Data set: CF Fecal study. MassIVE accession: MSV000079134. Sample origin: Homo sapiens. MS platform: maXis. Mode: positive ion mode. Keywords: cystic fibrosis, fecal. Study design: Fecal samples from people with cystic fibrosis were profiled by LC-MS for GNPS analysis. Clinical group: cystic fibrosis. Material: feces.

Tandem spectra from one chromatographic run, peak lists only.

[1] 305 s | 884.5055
m/z;intensidade %
99.044;5.62
117.093;3.08
131.065;2.41
133.086;15.34
134.090;4.36
145.049;52.83
146.051;4.39
177.109;4.54
189.075;8.67
215.092;2.16
233.102;8.83
277.131;5.22
321.160;2.18
366.159;2.28
849.452;2.43
867.485;3.53
868.483;2.21
869.499;2.53
884.505;100.00

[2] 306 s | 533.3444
m/z;intensidade %
102.068;17.10
124.080;11.01
133.086;53.08
146.093;3.89
155.098;5.82
177.112;26.20
199.125;4.03
221.138;10.96
243.150;5.87
265.164;7.07
295.691;4.90
309.190;3.93
317.704;4.01
516.315;24.05
516.817;17.07
517.317;5.09
524.829;100.00
525.331;84.33
525.830;24.18
526.332;5.69
527.303;6.41
533.342;82.57

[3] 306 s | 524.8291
m/z;intensidade %
102.067;21.45
124.079;12.76
131.068;8.52
133.086;98.93
146.093;8.62
155.098;20.04
175.096;9.78
177.112;84.28
199.125;32.52
221.138;56.93
243.150;44.14
252.166;11.79
265.163;43.33
287.175;8.33
295.693;12.27
309.189;15.37
353.217;16.53
397.239;8.93
516.312;40.89
516.814;29.52
517.317;13.96
524.827;100.00

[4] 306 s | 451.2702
m/z;intensidade %
102.067;20.83
124.080;8.05
133.085;28.86
145.050;100.00
146.052;8.31
177.110;35.82
199.124;23.18
221.138;44.48
243.150;21.77
252.164;8.72
265.163;16.22
277.127;7.74
295.689;12.21
384.235;51.71
384.736;20.90
392.747;36.79
393.251;18.97
433.751;28.52
434.250;12.12
442.756;23.34
443.258;12.77
451.268;10.47

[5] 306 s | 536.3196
m/z;intensidade %
102.067;10.90
124.080;5.87
133.085;46.34
177.112;36.43
199.124;5.90
221.138;16.27
243.151;10.70
265.163;9.25
295.690;6.10
516.315;18.92
516.815;24.17
517.316;10.29
524.828;76.22
525.330;100.00
525.830;40.87
526.332;12.81
527.306;15.55
527.806;7.68
533.340;42.82
533.842;59.18
534.343;21.08
536.320;11.17

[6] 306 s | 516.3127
m/z;intensidade %
133.086;44.17
144.077;23.52
155.097;28.66
166.089;13.13
177.111;59.38
178.112;11.91
199.123;35.55
210.117;24.32
221.139;26.03
222.140;8.73
232.130;17.59
243.150;22.61
254.143;13.32
265.166;13.87
276.154;14.42
483.282;9.22
505.291;78.37
505.790;39.04
506.291;25.54
513.807;100.00
514.304;29.27
514.805;16.31

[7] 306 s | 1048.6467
m/z;intensidade %
117.095;6.71
131.071;8.03
133.085;51.03
134.090;5.67
159.096;6.82
175.097;4.57
177.112;12.00
178.121;6.44
1031.604;4.68
1048.643;100.00

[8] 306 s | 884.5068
m/z;intensidade %
133.085;16.30
145.049;45.90
177.112;7.33
233.102;11.60
277.125;10.50
365.173;4.65
867.480;5.74
868.474;4.16
884.505;100.00

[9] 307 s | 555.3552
m/z;intensidade %
102.067;9.99
124.079;8.67
133.086;38.45
146.094;3.02
155.098;3.92
177.112;17.85
199.124;3.08
221.138;8.67
243.150;3.45
265.164;5.08
295.690;3.83
309.191;2.85
317.703;3.37
538.327;15.26
538.828;8.44
539.326;2.73
546.842;100.00
547.343;58.69
547.842;16.99
548.344;4.96
549.318;3.99
555.354;84.03

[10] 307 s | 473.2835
m/z;intensidade %
99.044;7.90
102.068;10.56
133.085;33.15
145.049;100.00
177.111;31.54
199.125;20.78
221.138;31.96
243.151;21.02
265.163;16.52
274.179;10.03
295.689;14.84
309.188;8.45
317.701;9.06
406.249;32.93
406.749;14.67
414.760;43.43
415.262;18.43
455.765;26.51
456.265;15.81
464.770;26.12
465.270;13.40
473.283;24.87

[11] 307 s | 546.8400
m/z;intensidade %
102.067;11.38
124.080;8.81
131.070;9.81
133.085;94.24
155.099;8.84
175.095;10.44
177.112;96.34
178.115;12.03
199.125;28.59
221.138;57.23
243.151;34.16
252.164;10.53
265.163;23.12
295.691;11.47
317.704;10.38
353.216;9.22
397.243;13.00
524.829;8.56
538.324;42.21
538.827;26.00
539.834;9.56
546.841;100.00

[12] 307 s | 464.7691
m/z;intensidade %
101.024;10.57
102.068;11.85
133.085;38.23
145.049;100.00
146.051;14.36
155.098;26.88
177.112;71.63
199.123;40.21
221.139;53.91
233.100;12.08
243.152;27.44
249.130;10.16
265.166;18.01
309.193;10.25
353.216;10.99
397.243;9.98
406.249;30.13
406.748;15.59
414.758;14.27
415.260;11.94
450.273;11.21
458.787;10.57

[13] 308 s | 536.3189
m/z;intensidade %
102.067;14.01
124.079;8.42
133.086;55.96
155.098;9.69
177.112;36.23
199.124;10.60
221.137;23.83
243.149;11.13
265.163;9.92
353.217;8.19
516.313;18.21
516.814;26.88
517.317;12.32
524.827;82.42
525.329;100.00
525.829;32.45
526.330;16.30
527.304;17.11
527.805;8.68
533.340;45.14
533.842;55.18
534.343;23.56

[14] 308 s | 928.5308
m/z;intensidade %
99.042;7.24
133.086;13.65
134.090;3.12
145.050;38.55
146.052;5.31
175.100;2.72
177.111;6.52
189.074;6.38
221.135;4.33
233.101;4.98
277.127;3.73
309.189;2.93
321.156;2.00
365.171;2.10
893.496;1.91
894.500;2.00
911.508;5.10
912.506;2.03
913.516;2.19
928.531;100.00

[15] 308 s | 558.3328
m/z;intensidade %
102.067;12.08
124.080;9.12
133.086;46.68
155.098;6.76
177.111;30.15
199.125;6.20
221.138;18.30
243.150;6.84
265.163;8.42
538.327;20.50
538.828;13.29
539.329;7.60
546.841;77.93
547.343;100.00
547.843;57.23
548.345;12.05
549.320;13.26
549.820;9.19
555.354;73.34
555.856;83.20
556.356;37.67
558.334;10.44

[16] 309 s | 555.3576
m/z;intensidade %
102.068;13.02
124.081;12.38
131.070;3.36
133.086;50.49
146.094;4.21
155.098;4.63
177.112;22.71
199.124;4.06
221.138;10.66
243.151;4.38
265.165;6.46
295.691;4.41
524.826;2.98
538.327;17.80
538.829;8.33
539.333;4.27
546.843;100.00
547.344;77.05
547.844;20.25
548.345;5.14
549.320;4.66
555.356;94.92

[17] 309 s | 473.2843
m/z;intensidade %
102.067;13.96
124.080;8.52
133.086;32.18
145.050;100.00
177.112;26.68
199.124;15.81
221.137;29.47
243.150;20.10
252.165;8.50
265.165;17.61
295.690;10.93
309.192;8.20
317.703;9.58
406.247;31.35
406.749;13.28
414.761;37.99
415.263;17.00
455.764;27.95
456.267;16.67
464.771;28.78
465.271;12.16
473.282;28.49

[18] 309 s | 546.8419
m/z;intensidade %
102.067;23.21
124.080;13.73
133.085;100.00
155.098;8.87
177.111;75.59
178.114;8.01
199.124;22.11
221.138;57.81
230.154;8.09
243.151;38.11
265.165;30.79
274.181;8.38
287.177;9.39
295.689;8.50
309.190;10.64
317.702;11.19
353.216;9.25
397.243;14.31
538.324;39.21
538.830;37.21
539.328;10.31
546.840;73.68

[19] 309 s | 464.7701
m/z;intensidade %
99.045;18.07
133.086;69.58
145.049;100.00
155.099;24.96
177.113;67.77
199.124;54.39
221.139;28.61
230.151;10.69
239.149;15.00
243.150;32.47
244.153;10.29
265.162;27.15
271.144;10.82
295.693;10.56
309.185;14.54
353.212;12.48
397.241;12.41
406.248;29.74
406.750;15.93
414.758;27.42
447.247;10.03
456.259;12.82

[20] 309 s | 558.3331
m/z;intensidade %
102.067;11.07
124.080;10.11
133.086;58.74
134.089;6.93
155.098;5.77
177.111;37.21
199.124;6.06
221.138;19.32
243.149;10.28
265.164;7.01
538.326;17.40
538.830;15.27
546.841;100.00
547.342;93.95
547.845;51.46
548.345;13.93
549.318;15.23
549.821;9.50
555.356;77.64
555.856;89.60
556.356;47.56
558.335;14.86

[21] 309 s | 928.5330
m/z;intensidade %
133.086;23.14
134.085;4.02
145.049;47.53
146.053;6.19
177.113;8.04
189.074;5.72
233.101;12.78
277.123;5.57
309.184;5.77
911.519;8.30
912.494;4.59
928.534;100.00

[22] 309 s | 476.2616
m/z;intensidade %
102.066;11.82
133.085;35.38
145.049;100.00
146.053;14.79
177.112;29.69
199.124;15.69
221.137;27.37
230.151;11.26
232.127;10.65
243.149;17.93
265.165;20.12
274.180;12.49
406.248;21.88
406.749;19.58
414.762;32.57
415.262;22.74
455.759;15.43
456.266;23.51
464.768;18.35
465.273;22.00
473.280;11.82
473.785;18.38

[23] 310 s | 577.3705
m/z;intensidade %
102.068;12.52
124.081;8.26
131.070;2.49
133.087;41.99
134.090;2.65
146.094;3.24
155.099;5.22
177.112;21.77
199.124;2.27
221.138;6.52
243.151;2.58
265.165;3.37
295.690;4.01
317.703;2.59
560.341;9.97
560.843;6.10
568.856;90.87
569.357;61.67
569.857;20.02
570.356;4.63
571.331;3.45
577.370;100.00

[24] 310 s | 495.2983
m/z;intensidade %
102.067;11.76
124.080;10.62
133.086;39.18
145.050;100.00
177.112;24.67
199.123;13.45
221.138;20.39
243.151;16.83
252.166;8.18
265.164;10.78
277.129;7.14
295.690;16.42
428.263;21.13
428.763;10.78
436.774;39.14
437.276;21.73
437.776;7.26
477.777;35.30
478.280;17.58
486.783;39.92
487.284;19.49
495.297;48.05

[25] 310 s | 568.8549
m/z;intensidade %
102.067;18.44
124.079;15.08
131.069;8.71
133.086;98.78
177.111;65.58
199.124;19.31
221.138;41.21
230.152;12.13
243.151;19.80
252.165;8.71
265.165;25.51
274.178;15.86
295.691;19.53
296.194;11.60
309.191;11.47
317.701;11.93
524.831;8.41
547.340;10.10
560.339;27.34
560.844;18.77
561.341;8.89
568.853;100.00

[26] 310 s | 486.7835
m/z;intensidade %
99.046;12.04
102.066;17.88
133.086;43.80
145.050;100.00
155.099;21.47
177.113;52.83
199.125;30.32
221.138;42.63
230.154;11.30
233.101;9.80
243.152;36.77
252.166;10.30
265.166;17.75
295.690;11.77
309.192;11.64
397.245;14.09
428.261;23.11
428.764;15.12
436.773;18.12
437.275;12.11
477.777;13.95
480.797;14.70

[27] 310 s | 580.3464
m/z;intensidade %
102.067;10.31
124.080;8.37
133.086;52.59
134.088;4.73
155.098;5.66
177.112;23.96
221.138;10.46
243.152;5.24
265.162;5.37
295.691;4.77
560.339;9.14
560.842;7.74
561.344;4.42
568.855;84.13
569.357;62.94
569.858;38.77
570.358;8.88
571.332;9.16
577.369;100.00
577.870;70.90
578.372;45.63
580.347;10.24

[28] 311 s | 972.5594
m/z;intensidade %
99.049;2.99
101.023;5.11
115.070;1.60
117.093;2.12
133.085;14.86
134.088;4.83
145.049;42.87
153.052;3.38
171.060;2.27
177.111;5.30
189.076;8.23
215.093;2.36
233.102;6.26
277.124;2.60
278.130;1.97
365.183;2.12
855.522;2.34
955.535;1.99
972.561;100.00

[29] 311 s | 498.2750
m/z;intensidade %
99.044;9.57
102.067;13.95
133.086;37.45
145.050;100.00
177.112;27.08
199.125;12.66
221.138;23.72
230.154;9.23
243.151;13.55
252.165;13.87
265.164;10.25
295.689;13.26
428.262;14.39
428.763;13.99
436.774;28.86
437.276;25.15
477.778;15.86
478.278;27.42
486.784;14.94
487.284;31.37
495.297;27.17
495.798;36.45

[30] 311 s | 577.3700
m/z;intensidade %
102.067;12.85
124.080;9.30
131.070;2.06
133.086;40.01
134.090;2.05
146.094;4.86
155.099;3.96
177.113;17.05
221.138;7.96
243.151;2.50
265.165;3.65
295.690;3.17
317.703;2.44
560.340;7.89
560.841;5.51
561.344;2.11
568.856;83.98
569.356;54.44
569.858;13.29
570.359;3.07
571.329;2.56
577.369;100.00
